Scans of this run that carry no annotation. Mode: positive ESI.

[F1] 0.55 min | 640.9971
mz | rel. int.
---: | ---:
602.0251 | 100
367.0243 | 49
253.0334 | 47
259.0699 | 44
394.9643 | 43
559.0111 | 43
365.2150 | 41
393.9578 | 41
485.1163 | 36
622.0247 | 36
442.4989 | 34
427.4518 | 33
550.0016 | 31
328.9582 | 30
475.9280 | 27
339.0698 | 26
386.8121 | 26
265.9999 | 24

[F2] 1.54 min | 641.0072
mz | rel. int.
---: | ---:
641.0077 | 100
312.9307 | 57
316.8564 | 48
319.8677 | 44
453.9560 | 43
509.9647 | 43
596.4789 | 43
638.1360 | 43
512.9655 | 41
370.8935 | 39
522.4839 | 39
340.9617 | 37
264.9907 | 35
272.9350 | 33
338.1171 | 33
361.9722 | 33
549.0907 | 33
603.0089 | 33
432.9392 | 31
593.1639 | 31
250.9956 | 30

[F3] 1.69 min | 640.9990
mz | rel. int.
---: | ---:
640.9973 | 100
399.9678 | 50
498.9655 | 45
464.7602 | 39
194.9212 | 36
540.5432 | 36
246.9026 | 35
174.9749 | 31
274.9812 | 31
501.9931 | 31
359.0465 | 30
369.0095 | 29
602.0383 | 29
228.9943 | 27
391.1932 | 27
444.9473 | 27
387.0273 | 26
400.0615 | 26
448.0514 | 25
530.9929 | 25
364.9029 | 24
496.0420 | 24
274.9611 | 22
334.9305 | 22
463.0397 | 22
529.0267 | 22
636.7266 | 22
405.2568 | 21

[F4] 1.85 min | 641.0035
mz | rel. int.
---: | ---:
641.0107 | 100
161.0256 | 54
309.1595 | 48
184.9907 | 41
265.0421 | 39
320.9812 | 34
549.0413 | 33
387.0312 | 32
410.0031 | 31
338.9254 | 29
579.0085 | 28
277.9809 | 27
287.8650 | 27
602.0248 | 21
333.9372 | 20
472.9744 | 19
529.4445 | 19

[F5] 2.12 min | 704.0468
mz | rel. int.
---: | ---:
644.0056 | 100
394.7886 | 11
645.0314 | 11
232.9925 | 9
292.9627 | 9
218.9501 | 8
644.0765 | 8
257.0238 | 7
458.6670 | 7
389.0055 | 7
511.8524 | 7
644.9629 | 7
205.0269 | 6
223.9398 | 6
428.9629 | 6
634.6286 | 5
316.9340 | 5
590.9565 | 5
321.0158 | 5
623.0115 | 5
499.0713 | 5
576.0451 | 5

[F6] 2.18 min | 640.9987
mz | rel. int.
---: | ---:
500.0044 | 100
622.0311 | 84
469.9471 | 78
329.0644 | 73
256.0405 | 60
286.8954 | 58
468.5729 | 58
597.1277 | 58
238.9900 | 53
506.5046 | 51
314.8430 | 49
604.0208 | 47
246.9626 | 44
269.0427 | 44
385.9270 | 42
222.0950 | 40
336.8581 | 40
339.9698 | 40
569.0410 | 40
477.2707 | 38
290.9204 | 36
481.1494 | 36
571.8489 | 36

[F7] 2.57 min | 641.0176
mz | rel. int.
---: | ---:
622.0421 | 100
602.0301 | 96
311.9200 | 68
240.0915 | 66
301.1306 | 66
395.9854 | 66
432.4904 | 66
542.5013 | 62
127.9890 | 60
565.1495 | 60
383.1069 | 57
480.2226 | 55
285.1153 | 51
618.2877 | 51
434.9299 | 49
518.0087 | 49
570.0001 | 49
230.9471 | 47
324.2695 | 45
395.0059 | 45
586.0613 | 45
352.9332 | 43
545.0962 | 43
507.9751 | 40
199.1301 | 38
245.9435 | 38
248.9887 | 38
592.0331 | 38

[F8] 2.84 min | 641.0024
mz | rel. int.
---: | ---:
135.0046 | 100
366.9950 | 62
524.2348 | 60
295.0433 | 58
519.1535 | 58
316.8469 | 49
373.9536 | 49
175.9049 | 47
371.0394 | 47
457.6534 | 47
199.9509 | 44
260.9598 | 44
238.9815 | 42
300.9588 | 42
399.1573 | 42
614.5722 | 42
332.0649 | 40
419.0303 | 40
143.0808 | 38
177.0121 | 38
409.1986 | 38

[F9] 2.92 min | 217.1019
mz | rel. int.
---: | ---:
217.1049 | 100
193.0016 | 22
211.0114 | 19
194.9987 | 11
186.9945 | 10
82.9453 | 9
102.9627 | 8
154.0363 | 8
175.0264 | 8
174.9853 | 7
213.0068 | 7
183.0153 | 7
173.0872 | 5

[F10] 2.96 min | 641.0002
mz | rel. int.
---: | ---:
132.9887 | 100
602.0187 | 82
208.7589 | 73
294.9574 | 71
239.0617 | 65
358.9815 | 65
640.9954 | 59
298.9779 | 57
318.0477 | 55
319.9749 | 55
534.9929 | 55
132.9306 | 53
254.0046 | 51
347.8659 | 49
517.9934 | 47
430.9272 | 45
522.0032 | 45
195.9780 | 43
225.0649 | 41
354.0201 | 41
455.9637 | 41
515.3168 | 41
442.4678 | 39
530.0618 | 39
534.3024 | 37
603.0280 | 37
248.0252 | 35
495.0942 | 35

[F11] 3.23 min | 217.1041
mz | rel. int.
---: | ---:
217.1052 | 100
192.9998 | 26
183.0184 | 12
182.0853 | 9
199.1415 | 9
157.9823 | 9
199.1103 | 8
124.9997 | 8
153.0514 | 7
183.1077 | 7
163.0832 | 6
189.0063 | 6
129.9744 | 6
174.9591 | 6
189.1105 | 6
84.9593 | 6

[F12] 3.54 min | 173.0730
mz | rel. int.
---: | ---:
149.9419 | 100
150.0140 | 77
81.0673 | 64
120.0251 | 60
97.0638 | 55
96.0158 | 51
131.9881 | 40
159.0495 | 40
137.0979 | 38
155.9800 | 34
167.9488 | 34

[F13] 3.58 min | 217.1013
mz | rel. int.
---: | ---:
217.1044 | 100
181.0188 | 11
177.0516 | 10
133.0356 | 10
177.0094 | 9
211.0094 | 9
147.0364 | 9
189.0776 | 9
184.0283 | 8
189.1280 | 8
179.0419 | 8
128.9835 | 7
176.0625 | 7
165.0063 | 6
198.0661 | 6
144.0060 | 6
146.9957 | 6
165.0807 | 6
192.9982 | 6
205.0167 | 6
215.0865 | 5

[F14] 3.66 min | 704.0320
mz | rel. int.
---: | ---:
644.0105 | 100
525.0807 | 15
526.0670 | 11
198.9478 | 11
521.0571 | 11
307.9101 | 10
239.1097 | 10
604.5007 | 9
300.9302 | 9
566.6117 | 9
357.0052 | 8
398.3008 | 8
222.8840 | 7
331.9583 | 7
274.9735 | 7
355.2097 | 7
203.0466 | 6
268.0565 | 6
305.0355 | 6
328.8791 | 6
541.8397 | 6
681.1004 | 6
645.0256 | 6
154.9250 | 6
495.1266 | 6
646.0011 | 6
173.0079 | 5
569.0051 | 5

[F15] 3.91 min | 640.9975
mz | rel. int.
---: | ---:
458.0050 | 100
602.0245 | 76
283.0178 | 67
269.0263 | 61
199.0282 | 54
637.7635 | 54
394.9490 | 50
548.0536 | 48
550.9980 | 48
452.3747 | 46
426.9700 | 41
463.9747 | 41
534.8874 | 41
599.9968 | 41
266.8987 | 39
314.0972 | 39
434.9734 | 37
200.9866 | 35
210.1042 | 35
293.1041 | 35
474.9323 | 35

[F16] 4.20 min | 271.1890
mz | rel. int.
---: | ---:
271.1887 | 100
189.1225 | 13
224.0172 | 11
209.0520 | 10
209.1194 | 10
212.9599 | 10
86.9788 | 9
269.1317 | 9
123.0814 | 9
177.0065 | 9
86.0661 | 8
248.0485 | 8
186.0259 | 7
234.0221 | 7
212.0084 | 7
235.0861 | 7
139.0766 | 6
247.0773 | 6
174.9669 | 6
235.1320 | 6

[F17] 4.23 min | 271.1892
mz | rel. int.
---: | ---:
271.1894 | 100
131.0796 | 9
198.0097 | 8
201.0295 | 7
197.1159 | 7
224.0231 | 7
269.1360 | 6
267.0750 | 6
100.9912 | 5

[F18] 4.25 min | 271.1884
mz | rel. int.
---: | ---:
271.1879 | 100
106.0882 | 8
148.8962 | 7
201.0385 | 7
209.9925 | 7
132.8922 | 6
143.0007 | 6
139.0767 | 6
185.0061 | 5

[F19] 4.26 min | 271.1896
mz | rel. int.
---: | ---:
271.1875 | 100
248.0116 | 10
252.1736 | 9
163.0193 | 8
192.9952 | 8
203.0623 | 7
99.0781 | 6
195.1496 | 6
178.9736 | 6
209.0645 | 5
157.0154 | 5
254.2518 | 5

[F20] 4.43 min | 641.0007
mz | rel. int.
---: | ---:
641.0032 | 100
229.0184 | 67
602.0192 | 38
325.1928 | 36
249.0108 | 35
326.0638 | 35
349.1838 | 33
616.9724 | 33
501.4775 | 31
639.2477 | 31
395.0172 | 30
436.9273 | 30
559.2635 | 30
573.9528 | 30
209.0829 | 28
329.1341 | 28
440.9814 | 28
535.0222 | 28
330.8917 | 27
383.0175 | 27
521.4235 | 27
557.0264 | 27
627.0264 | 27
232.1359 | 26
279.1293 | 26
357.9753 | 26
447.0787 | 26
542.3204 | 26

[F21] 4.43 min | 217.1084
mz | rel. int.
---: | ---:
217.1047 | 100
147.0017 | 14
170.9664 | 12
157.1006 | 10
175.9859 | 10
159.1016 | 9
169.0443 | 9
195.0135 | 9
110.0987 | 9
193.0043 | 9
174.0024 | 8
157.9600 | 7
133.9300 | 7
140.9889 | 7
74.9252 | 7
147.0497 | 6
174.9799 | 6
177.0037 | 6

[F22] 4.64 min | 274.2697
mz | rel. int.
---: | ---:
256.2689 | 100
257.2733 | 39
106.0862 | 31
230.2581 | 27
121.0024 | 22
237.1853 | 22
239.0479 | 21
217.0751 | 20
253.0161 | 16

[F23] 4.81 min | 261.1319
mz | rel. int.
---: | ---:
261.1329 | 100
122.9917 | 13
237.0196 | 13
221.9902 | 13
217.0266 | 10
191.0588 | 10
205.0988 | 8
254.0341 | 8
182.0527 | 7
128.9849 | 7
232.0644 | 7
245.1090 | 7
220.9669 | 6
236.1176 | 6
184.1149 | 6
209.0473 | 6
201.1282 | 6
209.9565 | 6
191.0208 | 5
255.0348 | 5
131.0019 | 5

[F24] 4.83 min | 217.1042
mz | rel. int.
---: | ---:
217.1061 | 100
192.9992 | 20
176.9940 | 11
97.0278 | 9
157.0120 | 9
174.0101 | 9
128.9893 | 8
146.9845 | 8
164.9482 | 8
186.0189 | 7
165.0421 | 7
175.9514 | 7
174.9924 | 7

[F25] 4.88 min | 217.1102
mz | rel. int.
---: | ---:
211.0106 | 100
128.0226 | 76
189.1423 | 71
180.0560 | 47
213.0010 | 44
194.0384 | 38
146.9961 | 33
167.0177 | 33
173.0121 | 31

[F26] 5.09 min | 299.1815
mz | rel. int.
---: | ---:
299.1855 | 100
177.0468 | 12
257.0945 | 10
259.0937 | 9
201.0434 | 9
259.8943 | 7
274.9751 | 7
97.1011 | 7
155.1833 | 6
248.9575 | 6
257.2596 | 6
293.0191 | 6

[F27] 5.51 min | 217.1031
mz | rel. int.
---: | ---:
217.1058 | 100
185.0806 | 12
124.0363 | 12
193.0707 | 11
174.9846 | 9
181.0464 | 9
192.9921 | 9
99.9866 | 8
201.0100 | 7
198.0311 | 7
153.9389 | 6
162.0249 | 6
169.1021 | 6
159.0659 | 6

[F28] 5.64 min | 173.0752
mz | rel. int.
---: | ---:
173.0753 | 100
138.9815 | 11
114.9703 | 9
160.9972 | 9
84.9517 | 8
154.9416 | 8
124.0117 | 8
122.0262 | 8
147.0476 | 8
119.0248 | 7
100.9906 | 6
145.0759 | 6
157.1077 | 6

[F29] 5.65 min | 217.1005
mz | rel. int.
---: | ---:
163.0194 | 100
184.0084 | 87
176.0292 | 84
194.9553 | 84
157.1055 | 81
204.0053 | 81
197.0361 | 69
193.0227 | 63
213.0747 | 63
99.9989 | 59
80.9468 | 50

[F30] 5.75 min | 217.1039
mz | rel. int.
---: | ---:
217.1023 | 100
193.0020 | 13
164.0584 | 8
193.0281 | 8
183.0235 | 7
130.0082 | 5
199.0630 | 5
211.0081 | 5

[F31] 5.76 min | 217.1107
mz | rel. int.
---: | ---:
165.0036 | 100
202.0872 | 92
183.0188 | 89
97.0666 | 83
195.1091 | 81
157.0257 | 67
208.0566 | 67
174.8199 | 64
182.9954 | 64
174.9928 | 61
190.1261 | 56
192.9958 | 56
194.0708 | 56
201.0003 | 56
179.8992 | 53

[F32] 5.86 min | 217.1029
mz | rel. int.
---: | ---:
217.1044 | 100
194.0851 | 6
177.0090 | 6
84.9618 | 6
199.1477 | 5
188.0948 | 5
124.0956 | 4
173.0312 | 4
183.0163 | 4
212.0221 | 4
179.0114 | 4
192.9080 | 4

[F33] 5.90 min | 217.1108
mz | rel. int.
---: | ---:
146.9975 | 100
100.9894 | 66
169.0177 | 54
170.1546 | 51
195.9850 | 43
174.9953 | 38
176.9611 | 36
128.9869 | 34
165.0110 | 33
181.1226 | 28
157.0243 | 26

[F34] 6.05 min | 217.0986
mz | rel. int.
---: | ---:
193.9940 | 100
193.0015 | 95
167.9829 | 82
188.9514 | 57
134.9952 | 47
150.9015 | 47
174.9534 | 45

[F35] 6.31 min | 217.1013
mz | rel. int.
---: | ---:
217.1041 | 100
203.0992 | 19
190.9950 | 8
202.0882 | 8
206.0579 | 7
194.0953 | 6
211.0120 | 6

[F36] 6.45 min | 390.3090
mz | rel. int.
---: | ---:
390.3124 | 100
291.2533 | 11
334.2546 | 10
146.9932 | 9
289.0408 | 7
219.0440 | 7
267.1318 | 6
336.1339 | 6
343.2253 | 6
286.9507 | 6
357.0678 | 5

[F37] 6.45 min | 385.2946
mz | rel. int.
---: | ---:
385.2941 | 100
98.0605 | 9
309.9886 | 9
142.0700 | 8
381.0453 | 7
135.0047 | 7
150.8947 | 6
267.0954 | 6
354.8769 | 5

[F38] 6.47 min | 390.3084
mz | rel. int.
---: | ---:
390.3087 | 100
275.0750 | 9
218.9221 | 8
133.0710 | 8
174.0055 | 8
226.8938 | 7
213.0431 | 7
154.9632 | 6
231.1350 | 6
299.7423 | 6
340.2499 | 6
383.0191 | 5
149.0230 | 5
205.0031 | 5
388.2703 | 5

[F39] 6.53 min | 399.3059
mz | rel. int.
---: | ---:
399.3068 | 100
377.9998 | 14
383.2408 | 13
229.0285 | 11
382.4700 | 9
377.0102 | 9
315.9635 | 9
377.3387 | 9
240.8892 | 8
140.1562 | 8
131.0816 | 8
158.0947 | 8
307.1557 | 8
318.0564 | 8
151.1148 | 7
288.0145 | 7
316.9785 | 7
373.0505 | 7
379.3245 | 7
247.9290 | 7
341.1396 | 7
133.9773 | 7
306.9983 | 6
227.0862 | 6
338.1040 | 6
378.2880 | 6
337.0890 | 6
375.0393 | 6

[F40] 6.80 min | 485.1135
mz | rel. int.
---: | ---:
485.1121 | 100
454.2505 | 8
423.7243 | 7
438.8177 | 7
138.9059 | 7
159.0053 | 7
449.2771 | 7
202.1277 | 7
377.9989 | 7
373.2340 | 6
243.2035 | 6
251.1234 | 6
483.2459 | 5
483.5480 | 5
301.0580 | 5
342.9761 | 5
482.3734 | 5
298.0940 | 5
300.0815 | 5
452.0856 | 5

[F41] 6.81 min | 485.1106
mz | rel. int.
---: | ---:
485.1150 | 100
312.1894 | 11
462.0859 | 9
268.9486 | 7
425.7940 | 7
166.0123 | 7
302.9463 | 7
479.4487 | 7
282.1946 | 7
463.9902 | 7
483.3739 | 7
317.0145 | 6
235.1703 | 6
341.0608 | 6
253.1376 | 5
483.0609 | 5
244.9269 | 5
371.1020 | 5
408.8418 | 5
444.8486 | 5
310.9493 | 5
407.3101 | 5
482.2989 | 5

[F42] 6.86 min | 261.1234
mz | rel. int.
---: | ---:
165.0080 | 100
219.0604 | 100
149.0152 | 90
200.0763 | 61
239.0413 | 61
242.1794 | 52

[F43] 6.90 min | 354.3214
mz | rel. int.
---: | ---:
331.3038 | 100
313.2917 | 55
75.0261 | 33
352.2215 | 27
332.3094 | 25
354.3209 | 22
117.0709 | 20
349.3146 | 17
333.3098 | 16
209.0511 | 14
251.2752 | 13
95.0204 | 13
111.0464 | 12
77.0081 | 12
263.0786 | 11
121.0521 | 10
332.2730 | 10
335.2942 | 10
99.1177 | 10
189.1143 | 10
239.0367 | 10
238.1334 | 10
328.9922 | 10
330.2773 | 10
339.0373 | 10
171.0898 | 9
335.0060 | 9
297.1670 | 9

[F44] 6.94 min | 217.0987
mz | rel. int.
---: | ---:
214.1579 | 100
107.0853 | 77
98.9825 | 72
149.1059 | 54
133.9753 | 51
195.0176 | 46

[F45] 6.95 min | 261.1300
mz | rel. int.
---: | ---:
261.1311 | 100
233.0015 | 10
191.0029 | 10
176.9724 | 7
233.0706 | 6
207.0684 | 6

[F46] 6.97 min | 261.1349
mz | rel. int.
---: | ---:
131.0398 | 100
134.9971 | 71
189.0488 | 69

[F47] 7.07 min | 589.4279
mz | rel. int.
---: | ---:
589.4313 | 100
271.9189 | 12
586.4811 | 11
394.0043 | 8
389.9220 | 8
181.0673 | 7
388.9302 | 7
466.9977 | 7
204.9719 | 7
587.3625 | 7
391.0996 | 6
161.0941 | 6
311.3223 | 6
328.7459 | 6
490.0264 | 6
342.9213 | 6
465.0248 | 6
546.2835 | 6
333.0264 | 5
529.0721 | 5
586.3611 | 5
203.0214 | 5

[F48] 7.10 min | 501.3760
mz | rel. int.
---: | ---:
501.3735 | 100
353.2130 | 10
227.1143 | 9
433.2513 | 9
184.0722 | 8
499.3683 | 8
135.0017 | 7
394.0137 | 7
421.7899 | 6
326.2737 | 6
480.5223 | 6
264.9094 | 5
309.2779 | 5
218.9814 | 5

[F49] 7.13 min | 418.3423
mz | rel. int.
---: | ---:
418.3379 | 100
239.1606 | 13
282.2718 | 11
370.9765 | 9
137.0598 | 7
416.2426 | 7
247.0884 | 6
220.8889 | 6
154.9805 | 5

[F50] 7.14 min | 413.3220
mz | rel. int.
---: | ---:
413.3205 | 100
396.4207 | 10
290.0688 | 10
210.1118 | 9
149.0760 | 8
389.0611 | 8
366.4082 | 7
410.4658 | 7
135.0056 | 5
397.4151 | 5
191.0294 | 4
313.2415 | 4
410.3604 | 4
299.0512 | 4
369.2015 | 4
378.4167 | 4
393.2422 | 4
253.1043 | 4

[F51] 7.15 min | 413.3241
mz | rel. int.
---: | ---:
413.3260 | 100
396.4171 | 10
309.2733 | 7
389.1943 | 7
411.3172 | 6
99.0476 | 6
327.1315 | 6
347.1060 | 6
402.2951 | 6
205.0880 | 5
335.0733 | 5
393.3555 | 5
124.9986 | 5
135.0558 | 5
157.1001 | 5
239.0727 | 5
219.1786 | 5
297.1385 | 5
378.9130 | 5
352.3969 | 4
353.2941 | 4
258.0492 | 4
316.9607 | 4
335.0496 | 4
171.0583 | 4
393.9728 | 4

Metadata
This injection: blank or medium control
